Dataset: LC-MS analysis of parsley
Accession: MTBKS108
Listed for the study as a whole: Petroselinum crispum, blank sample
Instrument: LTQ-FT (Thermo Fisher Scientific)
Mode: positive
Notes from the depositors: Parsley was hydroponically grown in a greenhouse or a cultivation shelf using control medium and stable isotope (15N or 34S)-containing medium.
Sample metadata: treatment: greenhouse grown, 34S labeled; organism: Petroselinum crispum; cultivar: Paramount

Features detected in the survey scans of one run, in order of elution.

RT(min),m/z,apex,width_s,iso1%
57.15,559.0243,1.9e4,29,-
57.19,1348.3216,9.5e4,20,-
57.19,1121.2938,6.5e4,26,-
57.19,598.1045,4.0e4,26,-
57.19,847.2374,3.2e4,20,-
57.19,165.0542,2.6e4,20,-
57.24,1139.2585,6.5e4,26,56
57.24,1145.2310,4.9e4,14,-
57.24,438.1296,2.5e4,17,-
57.24,1116.9833,2.3e4,17,-
57.29,581.1267,8.4e4,38,25
57.29,1144.2437,4.7e4,23,133
57.29,857.6866,3.6e4,23,-
57.34,586.1052,9.1e4,26,50
57.34,865.1670,8.3e4,29,94
57.34,631.2773,4.1e4,12,-
57.34,319.5630,4.0e4,15,-
57.34,583.0956,1.7e4,24,-
57.39,721.1978,1.2e5,18,36
57.39,654.0917,6.0e4,31,-
57.39,612.0554,3.4e4,15,-
57.39,613.0622,2.4e4,20,-
57.43,635.2167,2.6e4,66,-
57.43,817.2591,2.1e4,13,-
57.48,265.1433,1.8e4,13,-
57.54,1048.3091,3.9e4,18,56
57.61,309.0966,7.5e4,25,-
57.61,751.2092,3.6e4,19,-
57.69,952.3602,4.4e4,16,-
57.69,801.2194,3.9e4,16,38
57.69,935.3345,2.9e4,16,-
57.69,831.2350,2.7e4,59,38
57.69,530.3533,2.3e4,16,-
57.74,1191.2805,1.1e5,20,65
57.74,606.1810,3.1e4,16,-
57.74,589.1553,3.0e4,29,-
57.74,425.1088,1.7e4,29,-
57.80,803.2181,1.3e5,27,47
57.96,733.1984,6.4e4,21,35
57.96,574.3788,3.3e4,21,-
58.06,857.2507,8.8e4,26,44
58.06,565.1550,1.9e4,510,-
58.15,835.2633,1.7e5,22,46
58.15,651.1553,1.1e5,548,-
58.23,601.2656,1.2e5,26,35
58.23,439.3566,5.2e4,16,-
58.23,618.4056,3.5e4,22,-
58.33,863.2599,1.6e4,30,-
58.33,606.4068,1.6e4,20,-
58.42,819.2697,9.6e4,19,45
58.42,661.2481,2.1e4,19,-
58.42,392.2865,1.8e4,161,-
58.42,834.2432,1.7e4,26,-
58.48,650.4324,3.1e4,22,-
58.55,897.3172,5.1e4,17,40
58.55,183.1014,5.0e4,31,-
58.55,396.2227,2.3e4,17,-
58.63,469.2352,1.6e5,17,51
58.63,494.2369,1.3e5,17,28
58.63,468.2373,8.7e4,13,46
58.63,473.1437,7.8e4,21,24
58.63,492.2434,6.4e4,17,-
58.63,962.3065,4.7e4,17,56
58.63,783.5744,2.3e4,87,34
58.70,420.2228,1.1e5,21,20
58.70,952.3610,4.4e4,13,-
58.70,935.3368,4.1e4,13,-
58.70,694.4588,3.6e4,21,46
58.77,663.3021,9.3e4,21,34
58.77,679.2941,2.1e4,34,-
58.84,738.4846,3.5e4,17,32
58.84,378.2607,1.8e4,22,-
58.84,807.1941,1.8e4,38,-
58.91,859.2633,1.0e5,22,41
58.91,831.2335,4.7e4,26,53
58.91,524.2615,3.5e4,17,-
58.98,400.2720,3.8e4,17,-
58.98,953.2341,2.6e4,17,-
59.06,771.2138,3.7e4,38,50
59.12,422.2852,3.9e4,23,47
59.12,678.2851,3.1e4,20,-
59.12,826.5350,1.9e4,19,-
59.12,661.2858,1.8e4,14,52
59.12,491.3373,1.6e4,19,-
59.25,444.2974,3.8e4,20,48
59.25,564.2772,1.6e4,14,-
59.30,617.1860,9.0e4,24,33
59.30,781.1961,8.4e4,20,41
59.30,453.1391,8.2e4,24,20
59.30,471.1495,6.3e4,20,22
59.30,494.1650,3.6e4,20,-
59.36,801.2227,1.7e5,20,44
59.36,952.3588,5.7e4,20,-
59.36,466.3112,4.3e4,20,53
59.53,396.2224,4.1e4,20,-
59.53,784.2515,2.5e4,24,91
59.53,845.2866,2.4e4,14,-
59.53,510.3384,1.6e4,18,46
59.62,618.3113,1.7e4,25,-
59.69,765.2235,4.9e4,23,41
